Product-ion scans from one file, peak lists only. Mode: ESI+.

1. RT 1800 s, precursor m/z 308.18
<peaks>
<pt mz="140.126" intensity="25"/>
<pt mz="175.198" intensity="8"/>
<pt mz="248.215" intensity="10"/>
<pt mz="263.005" intensity="10"/>
<pt mz="264.103" intensity="100"/>
<pt mz="272.178" intensity="27"/>
<pt mz="289.102" intensity="11"/>
<pt mz="290.174" intensity="51"/>
<pt mz="291.171" intensity="34"/>
<pt mz="299.035" intensity="8"/>
</peaks>

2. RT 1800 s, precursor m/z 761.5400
<peaks>
<pt mz="508.229" intensity="21"/>
<pt mz="640.313" intensity="19"/>
<pt mz="645.425" intensity="21"/>
<pt mz="700.296" intensity="15"/>
<pt mz="716.341" intensity="28"/>
<pt mz="742.405" intensity="100"/>
<pt mz="743.420" intensity="62"/>
<pt mz="744.469" intensity="38"/>
<pt mz="751.557" intensity="16"/>
<pt mz="752.224" intensity="16"/>
</peaks>

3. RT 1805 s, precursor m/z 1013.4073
<peaks>
<pt mz="509.228" intensity="27"/>
<pt mz="527.198" intensity="13"/>
<pt mz="671.265" intensity="46"/>
<pt mz="689.267" intensity="37"/>
<pt mz="833.215" intensity="60"/>
<pt mz="834.293" intensity="20"/>
<pt mz="851.355" intensity="100"/>
<pt mz="852.433" intensity="38"/>
<pt mz="953.338" intensity="83"/>
<pt mz="954.356" intensity="23"/>
</peaks>

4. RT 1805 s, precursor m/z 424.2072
<peaks>
<pt mz="232.162" intensity="10"/>
<pt mz="233.289" intensity="17"/>
<pt mz="250.216" intensity="36"/>
<pt mz="251.202" intensity="58"/>
<pt mz="252.262" intensity="6"/>
<pt mz="372.192" intensity="8"/>
<pt mz="391.211" intensity="6"/>
<pt mz="407.268" intensity="42"/>
<pt mz="408.256" intensity="100"/>
<pt mz="409.260" intensity="16"/>
</peaks>

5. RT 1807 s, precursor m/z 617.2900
<peaks>
<pt mz="446.221" intensity="9"/>
<pt mz="487.202" intensity="9"/>
<pt mz="502.477" intensity="9"/>
<pt mz="543.292" intensity="12"/>
<pt mz="556.708" intensity="27"/>
<pt mz="557.340" intensity="100"/>
<pt mz="558.283" intensity="49"/>
<pt mz="598.281" intensity="28"/>
<pt mz="599.264" intensity="28"/>
<pt mz="600.333" intensity="26"/>
</peaks>

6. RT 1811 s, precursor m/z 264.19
<peaks>
<pt mz="118.085" intensity="100"/>
<pt mz="174.027" intensity="6"/>
<pt mz="183.201" intensity="14"/>
<pt mz="218.181" intensity="5"/>
<pt mz="219.205" intensity="8"/>
<pt mz="245.139" intensity="15"/>
<pt mz="246.099" intensity="21"/>
<pt mz="247.105" intensity="13"/>
<pt mz="255.090" intensity="32"/>
<pt mz="262.239" intensity="6"/>
</peaks>

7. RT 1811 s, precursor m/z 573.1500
<peaks>
<pt mz="229.993" intensity="17"/>
<pt mz="443.157" intensity="20"/>
<pt mz="457.319" intensity="17"/>
<pt mz="510.334" intensity="18"/>
<pt mz="512.223" intensity="19"/>
<pt mz="528.237" intensity="32"/>
<pt mz="554.279" intensity="100"/>
<pt mz="555.274" intensity="57"/>
<pt mz="556.390" intensity="18"/>
<pt mz="563.179" intensity="17"/>
</peaks>

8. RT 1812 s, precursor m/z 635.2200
<peaks>
<pt mz="390.203" intensity="17"/>
<pt mz="505.445" intensity="24"/>
<pt mz="506.252" intensity="18"/>
<pt mz="519.334" intensity="27"/>
<pt mz="590.423" intensity="25"/>
<pt mz="591.369" intensity="19"/>
<pt mz="616.301" intensity="100"/>
<pt mz="617.244" intensity="61"/>
<pt mz="618.418" intensity="22"/>
<pt mz="625.127" intensity="20"/>
</peaks>

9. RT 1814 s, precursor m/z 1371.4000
<peaks>
<pt mz="705.292" intensity="71"/>
<pt mz="738.893" intensity="46"/>
<pt mz="867.288" intensity="76"/>
<pt mz="1140.798" intensity="47"/>
<pt mz="1157.807" intensity="51"/>
<pt mz="1205.525" intensity="61"/>
<pt mz="1333.984" intensity="54"/>
<pt mz="1352.370" intensity="57"/>
<pt mz="1353.756" intensity="100"/>
<pt mz="1354.642" intensity="98"/>
</peaks>

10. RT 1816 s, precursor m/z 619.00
<peaks>
<pt mz="489.342" intensity="28"/>
<pt mz="490.315" intensity="21"/>
<pt mz="503.316" intensity="19"/>
<pt mz="559.252" intensity="35"/>
<pt mz="560.315" intensity="19"/>
<pt mz="574.355" intensity="15"/>
<pt mz="583.390" intensity="15"/>
<pt mz="600.310" intensity="100"/>
<pt mz="601.302" intensity="82"/>
<pt mz="602.292" intensity="25"/>
</peaks>

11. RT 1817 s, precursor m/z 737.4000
<peaks>
<pt mz="607.354" intensity="15"/>
<pt mz="608.331" intensity="19"/>
<pt mz="617.231" intensity="15"/>
<pt mz="621.336" intensity="25"/>
<pt mz="622.392" intensity="18"/>
<pt mz="623.429" intensity="14"/>
<pt mz="692.356" intensity="24"/>
<pt mz="718.328" intensity="78"/>
<pt mz="719.353" intensity="100"/>
<pt mz="720.352" intensity="35"/>
</peaks>

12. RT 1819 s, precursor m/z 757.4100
<peaks>
<pt mz="527.415" intensity="32"/>
<pt mz="565.825" intensity="31"/>
<pt mz="594.244" intensity="26"/>
<pt mz="627.540" intensity="25"/>
<pt mz="643.193" intensity="26"/>
<pt mz="713.411" intensity="29"/>
<pt mz="735.627" intensity="47"/>
<pt mz="738.532" intensity="88"/>
<pt mz="739.481" intensity="100"/>
<pt mz="740.334" intensity="96"/>
</peaks>

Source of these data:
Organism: Bacillus
Mass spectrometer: LTQ FT
Sample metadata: material: bacterial colony; method: nanoDESI LTQ FT
Title: MS/MS networking guided analysis of molecule and gene cluster families - Figure 1
